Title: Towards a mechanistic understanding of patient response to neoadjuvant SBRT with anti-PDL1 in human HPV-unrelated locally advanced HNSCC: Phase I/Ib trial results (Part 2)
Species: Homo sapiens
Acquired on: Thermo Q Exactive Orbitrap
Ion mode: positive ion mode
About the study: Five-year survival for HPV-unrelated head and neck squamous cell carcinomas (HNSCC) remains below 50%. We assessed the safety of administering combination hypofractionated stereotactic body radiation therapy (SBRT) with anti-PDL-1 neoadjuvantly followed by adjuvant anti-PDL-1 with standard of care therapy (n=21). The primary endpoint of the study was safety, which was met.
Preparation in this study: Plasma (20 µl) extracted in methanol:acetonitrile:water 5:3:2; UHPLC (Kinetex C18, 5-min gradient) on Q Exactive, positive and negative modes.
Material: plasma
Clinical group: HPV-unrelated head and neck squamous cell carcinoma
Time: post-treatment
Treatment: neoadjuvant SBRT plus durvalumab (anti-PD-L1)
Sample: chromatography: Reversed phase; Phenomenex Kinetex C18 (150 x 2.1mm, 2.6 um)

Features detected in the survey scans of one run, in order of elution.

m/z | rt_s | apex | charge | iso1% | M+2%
233.110 | 122 | 1.3e4 | - | - | -
765.525 | 122 | 1.0e4 | - | - | -
400.341 | 123 | 1.3e5 | 1 | 32 | -
432.310 | 123 | 4.4e4 | - | - | -
402.357 | 123 | 2.5e4 | - | - | -
472.302 | 123 | 1.5e4 | - | - | -
332.331 | 123 | 6.5e4 | 1 | 29 | -
450.320 | 123 | 6.1e4 | 1 | 36 | -
414.299 | 123 | 1.2e4 | - | - | -
378.240 | 123 | 1.2e4 | - | - | -
235.912 | 123 | 5.6e3 | - | - | -
426.357 | 124 | 4.0e5 | 1 | 27 | -
279.093 | 124 | 9.3e4 | 1 | 19 | -
833.586 | 124 | 2.3e4 | - | - | -
283.237 | 124 | 2.2e4 | - | - | -
407.748 | 124 | 1.0e4 | - | - | -
829.553 | 124 | 9.5e3 | - | - | -
774.596 | 124 | 8.9e3 | - | - | -
796.582 | 124 | 8.5e3 | - | - | -
312.253 | 124 | 1.2e4 | - | - | -
299.182 | 124 | 9.1e3 | - | - | -
786.654 | 124 | 8.6e3 | - | - | -
540.365 | 124 | 7.1e3 | - | - | -
824.502 | 124 | 5.7e3 | - | - | -
727.570 | 124 | 5.2e3 | - | - | -
650.373 | 124 | 1.5e5 | 1 | 31 | -
655.329 | 124 | 9.4e4 | 1 | 40 | -
331.247 | 124 | 3.1e4 | - | - | -
102.128 | 124 | 3.0e4 | - | - | -
305.222 | 124 | 2.4e4 | - | - | -
615.337 | 124 | 2.1e4 | - | - | -
145.041 | 124 | 7.8e3 | - | - | -
783.376 | 125 | 3.6e4 | - | - | -
828.550 | 125 | 1.6e4 | - | - | -
778.421 | 125 | 6.1e4 | 1 | 42 | -
326.377 | 125 | 3.4e4 | - | - | -
225.195 | 126 | 4.0e4 | - | - | -
445.279 | 126 | 1.9e4 | - | - | -
340.357 | 126 | 5.0e3 | - | - | -
158.154 | 126 | 2.8e5 | - | - | -
393.285 | 126 | 2.3e5 | - | - | -
376.259 | 126 | 1.1e5 | - | - | -
209.153 | 126 | 9.5e4 | - | - | -
398.240 | 126 | 5.9e4 | - | - | -
820.490 | 126 | 4.4e4 | - | - | -
371.326 | 126 | 3.5e4 | - | - | -
822.490 | 126 | 2.2e4 | - | - | -
284.330 | 126 | 2.1e4 | - | - | -
194.154 | 126 | 1.2e4 | - | - | -
294.227 | 126 | 7.8e3 | - | - | -
277.200 | 126 | 7.6e3 | - | - | -
106.045 | 126 | 6.1e3 | - | - | -
415.211 | 127 | 3.2e5 | 1 | 27 | -
432.237 | 127 | 2.3e5 | 1 | 21 | -
437.192 | 127 | 9.2e4 | 1 | 29 | -
453.166 | 127 | 4.8e4 | - | - | -
460.268 | 127 | 2.8e4 | - | - | -
119.085 | 127 | 2.2e4 | - | - | -
111.522 | 127 | 8.2e3 | - | - | -
132.035 | 127 | 7.2e3 | - | - | -
806.452 | 127 | 5.3e4 | - | - | -
144.924 | 127 | 9.1e3 | - | - | -
314.268 | 128 | 1.2e4 | - | - | -
197.165 | 129 | 1.5e5 | - | - | -
135.080 | 129 | 1.6e4 | - | - | -
417.216 | 129 | 1.0e4 | - | - | -
300.289 | 129 | 8.7e3 | - | - | -
212.201 | 129 | 1.2e5 | - | - | -
437.192 | 129 | 9.5e4 | 1 | 26 | -
821.493 | 129 | 2.7e4 | - | - | -
281.138 | 129 | 2.0e4 | - | - | -
186.008 | 129 | 1.5e4 | - | - | -
868.489 | 129 | 1.2e4 | - | - | -
145.026 | 129 | 9.9e3 | - | - | -
845.493 | 129 | 9.0e3 | - | - | -
336.250 | 129 | 7.7e3 | - | - | -
111.522 | 129 | 6.3e3 | - | - | -
74.060 | 129 | 5.8e3 | - | - | -
278.247 | 130 | 1.1e4 | - | - | -
631.801 | 130 | 8.5e3 | - | - | -
418.242 | 130 | 8.0e4 | - | - | -
423.198 | 130 | 6.6e4 | - | - | -
446.274 | 130 | 1.1e4 | - | - | -
428.372 | 130 | 1.5e4 | - | - | -
145.020 | 130 | 1.3e4 | - | - | -
104.107 | 131 | 1.1e4 | - | - | -
86.096 | 131 | 8.1e3 | - | - | -
429.372 | 132 | 2.2e4 | - | - | -
430.378 | 132 | 1.8e4 | - | - | -
144.944 | 132 | 1.5e4 | - | - | -
824.501 | 132 | 8.8e3 | - | - | -
823.490 | 132 | 8.2e3 | - | - | -
830.564 | 132 | 8.1e3 | - | - | -
360.362 | 132 | 8.3e3 | - | - | -
113.071 | 132 | 6.7e4 | - | - | -
95.060 | 132 | 1.9e4 | - | - | -
609.287 | 133 | 8.9e4 | 1 | 24 | -
604.332 | 133 | 6.6e4 | 1 | 25 | -
144.838 | 133 | 1.9e4 | - | - | -
632.362 | 133 | 1.3e4 | - | - | -
